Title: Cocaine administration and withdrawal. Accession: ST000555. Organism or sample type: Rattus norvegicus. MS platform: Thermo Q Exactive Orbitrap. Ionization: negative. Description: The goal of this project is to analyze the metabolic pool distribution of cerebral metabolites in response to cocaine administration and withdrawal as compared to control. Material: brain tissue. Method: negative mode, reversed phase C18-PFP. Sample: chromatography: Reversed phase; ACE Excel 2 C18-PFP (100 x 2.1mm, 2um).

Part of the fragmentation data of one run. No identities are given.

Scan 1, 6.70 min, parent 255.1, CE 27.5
High [> 33 %]: 237.0
Mid [8–33 %]: 211.2	236.1	238.1	246.9	255.2
Low [≤ 8 %]: 182.1	183.3	197.0	198.8	245.0	245.9

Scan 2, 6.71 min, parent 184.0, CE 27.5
High [> 33 %]: 139.1	165.0
Mid [8–33 %]: 89.1	95.0	109.0	124.9	140.0	141.0	166.0
Low [≤ 8 %]: 68.7	93.1	95.9	101.0	112.7	121.1	153.2	155.1	166.8

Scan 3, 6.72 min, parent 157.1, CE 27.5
High [> 33 %]: 157.0
Mid [8–33 %]: 113.0
Low [≤ 8 %]: 59.0	95.1	101.0	128.9	138.9

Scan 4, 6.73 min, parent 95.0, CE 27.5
High [> 33 %]: 94.9
Low [≤ 8 %]: 93.9

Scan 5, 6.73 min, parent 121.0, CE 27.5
High [> 33 %]: 120.9
Low [≤ 8 %]: 77.0	92.9

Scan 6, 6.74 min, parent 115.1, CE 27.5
High [> 33 %]: 114.9
Low [≤ 8 %]: 59.0	71.0	97.0

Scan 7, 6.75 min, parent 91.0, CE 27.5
High [> 33 %]: 90.9
Low [≤ 8 %]: 59.0	71.0	75.1	89.0

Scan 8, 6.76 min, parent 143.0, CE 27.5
High [> 33 %]: 143.0
Low [≤ 8 %]: 96.8	98.9	113.0	113.9	114.9	125.0

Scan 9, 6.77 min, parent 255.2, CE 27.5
High [> 33 %]: 236.9
Mid [8–33 %]: 236.2	237.9	245.9	255.2
Low [≤ 8 %]: 183.1	211.0	227.4	245.0	247.0

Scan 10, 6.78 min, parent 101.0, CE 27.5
High [> 33 %]: 101.0
Low [≤ 8 %]: 57.0	58.0

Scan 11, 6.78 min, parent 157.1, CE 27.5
High [> 33 %]: 157.1
Low [≤ 8 %]: 71.0	85.0	99.0	100.8	111.0	112.0	113.0	114.1	125.0	128.9	139.2

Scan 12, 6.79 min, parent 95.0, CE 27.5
High [> 33 %]: 95.0
Low [≤ 8 %]: 94.0

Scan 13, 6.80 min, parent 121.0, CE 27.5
High [> 33 %]: 121.0
Mid [8–33 %]: 77.0

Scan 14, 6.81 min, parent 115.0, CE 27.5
High [> 33 %]: 114.9
Low [≤ 8 %]: 71.0	96.7

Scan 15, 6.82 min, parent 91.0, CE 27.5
High [> 33 %]: 91.0
Mid [8–33 %]: 70.9
Low [≤ 8 %]: 59.0	88.9

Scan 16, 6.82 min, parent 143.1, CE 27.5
High [> 33 %]: 143.0
Low [≤ 8 %]: 71.1	96.9	98.0	98.9	115.1	125.1

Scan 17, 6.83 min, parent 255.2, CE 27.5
High [> 33 %]: 236.9	255.1
Mid [8–33 %]: 235.9	245.1	245.9	246.9
Low [≤ 8 %]: 210.6	211.3	232.1	233.9

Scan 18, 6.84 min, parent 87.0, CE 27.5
High [> 33 %]: 87.0

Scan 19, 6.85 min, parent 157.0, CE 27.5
High [> 33 %]: 157.0
Low [≤ 8 %]: 95.1	101.1	112.8	137.8	139.0

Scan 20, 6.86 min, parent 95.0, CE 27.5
High [> 33 %]: 95.0
Mid [8–33 %]: 94.4

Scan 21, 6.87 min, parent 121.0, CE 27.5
High [> 33 %]: 120.9
Low [≤ 8 %]: 77.1	93.1

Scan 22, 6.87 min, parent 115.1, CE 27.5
High [> 33 %]: 115.0
Low [≤ 8 %]: 97.1

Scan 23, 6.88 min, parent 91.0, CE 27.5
High [> 33 %]: 90.9
Mid [8–33 %]: 71.0
Low [≤ 8 %]: 58.9	88.9

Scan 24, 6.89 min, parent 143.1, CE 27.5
High [> 33 %]: 143.1
Low [≤ 8 %]: 97.0	97.9	98.9	102.2	124.9

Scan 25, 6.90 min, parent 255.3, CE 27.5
High [> 33 %]: 237.1	245.9
Mid [8–33 %]: 223.9	236.4	238.1
Low [≤ 8 %]: 176.9	196.1	210.3	211.0	245.0	255.4

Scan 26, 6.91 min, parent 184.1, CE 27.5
High [> 33 %]: 139.0	165.2
Mid [8–33 %]: 57.0	73.0	88.9	93.1	101.1	109.0	120.0	124.9	127.0	141.1	166.1	167.3
Low [≤ 8 %]: 97.1	143.0	154.7	156.2

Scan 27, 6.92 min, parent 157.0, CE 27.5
High [> 33 %]: 157.1
Mid [8–33 %]: 113.1
Low [≤ 8 %]: 59.0	94.9	98.9	111.1	139.1

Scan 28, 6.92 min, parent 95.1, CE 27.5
High [> 33 %]: 94.9

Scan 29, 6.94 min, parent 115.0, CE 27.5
High [> 33 %]: 115.0
Low [≤ 8 %]: 71.0	97.1

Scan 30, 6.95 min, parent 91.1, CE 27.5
High [> 33 %]: 91.0
Low [≤ 8 %]: 59.0	70.9	89.0

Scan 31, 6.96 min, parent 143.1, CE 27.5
High [> 33 %]: 143.0
Low [≤ 8 %]: 75.0	98.0	99.0	115.0	125.1

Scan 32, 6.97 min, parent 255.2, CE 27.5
High [> 33 %]: 236.9	246.2	255.0
Mid [8–33 %]: 237.8	247.1
Low [≤ 8 %]: 169.5	182.7	192.0	193.4	195.0	211.1	221.3	233.1	236.1	238.9

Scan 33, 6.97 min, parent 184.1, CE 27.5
High [> 33 %]: 139.0	141.0	165.0
Mid [8–33 %]: 88.9	101.1	109.0	121.1	123.0	125.1	165.9	167.0
Low [≤ 8 %]: 57.1	68.9	71.2	111.0	119.2	150.9	169.0

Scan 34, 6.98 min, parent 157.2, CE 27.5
High [> 33 %]: 157.0
Mid [8–33 %]: 113.0	139.0
Low [≤ 8 %]: 108.9	111.0	112.1	114.0	126.8	128.9

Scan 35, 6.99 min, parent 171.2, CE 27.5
High [> 33 %]: 127.0	171.1
Mid [8–33 %]: 126.2	153.1
Low [≤ 8 %]: 75.9	83.4	99.1	109.1	113.0	128.1	129.0	144.0	151.7	154.1

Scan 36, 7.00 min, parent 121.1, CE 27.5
High [> 33 %]: 120.9
Low [≤ 8 %]: 77.0

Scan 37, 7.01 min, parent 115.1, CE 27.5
High [> 33 %]: 115.0
Low [≤ 8 %]: 71.0	87.0	96.9

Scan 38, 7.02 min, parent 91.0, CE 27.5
High [> 33 %]: 90.9
Low [≤ 8 %]: 59.0	71.0	74.9	88.9

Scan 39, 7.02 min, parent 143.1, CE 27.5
High [> 33 %]: 143.0
Low [≤ 8 %]: 97.0	98.0	99.0	110.8	113.9	125.0

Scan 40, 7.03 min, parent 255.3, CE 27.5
High [> 33 %]: 236.9
Mid [8–33 %]: 233.5	236.2	240.1	246.2	246.8	255.2
Low [≤ 8 %]: 226.2	238.0

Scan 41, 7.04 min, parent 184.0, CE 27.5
High [> 33 %]: 89.0	139.1	141.0	165.0
Mid [8–33 %]: 56.9	97.0	101.0	109.0	112.8	125.1	140.2	154.9
Low [≤ 8 %]: 59.2	70.5	121.9	146.9	166.0	175.0

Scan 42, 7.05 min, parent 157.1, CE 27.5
High [> 33 %]: 157.1
Low [≤ 8 %]: 95.0	99.1	112.3	113.1	114.0	127.1	128.1	139.2

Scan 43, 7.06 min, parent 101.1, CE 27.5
High [> 33 %]: 100.9
Low [≤ 8 %]: 57.0

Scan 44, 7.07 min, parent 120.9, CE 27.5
High [> 33 %]: 120.9
Low [≤ 8 %]: 77.0

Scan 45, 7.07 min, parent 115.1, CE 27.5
High [> 33 %]: 115.0
Low [≤ 8 %]: 71.0	87.0	97.0

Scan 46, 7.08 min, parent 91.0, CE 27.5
High [> 33 %]: 90.9
Low [≤ 8 %]: 59.0	71.0	88.9

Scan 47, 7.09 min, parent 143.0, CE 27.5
High [> 33 %]: 143.0
Low [≤ 8 %]: 98.9	100.1	123.0	123.9	125.0

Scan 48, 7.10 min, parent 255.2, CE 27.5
High [> 33 %]: 237.0	255.0
Mid [8–33 %]: 211.1	236.0	245.1	246.2
Low [≤ 8 %]: 113.3	226.2	238.1	240.0	247.0

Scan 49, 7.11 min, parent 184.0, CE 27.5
High [> 33 %]: 139.2	165.1
Mid [8–33 %]: 57.0	88.8	101.0	109.0	125.0	140.0	141.0
Low [≤ 8 %]: 66.1	69.0	93.9	97.1	121.2	137.1	143.0	155.1	168.1

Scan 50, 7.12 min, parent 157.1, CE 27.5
High [> 33 %]: 157.0
Low [≤ 8 %]: 92.0	95.0	111.9	112.9	126.9	127.9	129.0	137.9	139.0

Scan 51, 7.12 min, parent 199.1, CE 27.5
High [> 33 %]: 154.3	155.2	181.1	199.3
Mid [8–33 %]: 127.1	183.0	186.1
Low [≤ 8 %]: 97.2	107.2	124.9	134.2	135.0	137.1	138.1	153.2	157.1	180.1	182.1

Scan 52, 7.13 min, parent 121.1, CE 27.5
High [> 33 %]: 120.9
Low [≤ 8 %]: 77.0

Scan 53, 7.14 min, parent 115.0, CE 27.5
High [> 33 %]: 115.0
Low [≤ 8 %]: 71.1	97.0

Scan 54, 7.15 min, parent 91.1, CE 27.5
High [> 33 %]: 90.9
Mid [8–33 %]: 71.0
Low [≤ 8 %]: 59.0	89.1

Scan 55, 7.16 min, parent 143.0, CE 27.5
High [> 33 %]: 143.1
Low [≤ 8 %]: 87.1	96.9	99.0	100.0	113.0	114.1	124.9

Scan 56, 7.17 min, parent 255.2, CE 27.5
High [> 33 %]: 237.0
Mid [8–33 %]: 211.1	246.0	255.2
Low [≤ 8 %]: 112.9	157.3	191.9	193.4	198.2	210.3	225.0	228.1	232.5	235.8	238.0	245.0	246.6

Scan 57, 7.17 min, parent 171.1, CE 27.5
High [> 33 %]: 171.1
Mid [8–33 %]: 127.1	153.1
Low [≤ 8 %]: 71.0	85.0	105.9	112.8	115.0	125.2	126.3	141.2	142.2	143.0	152.1	154.0

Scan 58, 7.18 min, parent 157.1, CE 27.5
High [> 33 %]: 157.0
Low [≤ 8 %]: 84.8	94.9	97.1	101.0	112.9	127.9	129.2	138.5	139.2

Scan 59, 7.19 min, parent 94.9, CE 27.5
High [> 33 %]: 94.9
Mid [8–33 %]: 94.1

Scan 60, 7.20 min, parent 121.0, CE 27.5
High [> 33 %]: 120.9
Low [≤ 8 %]: 77.0	92.8
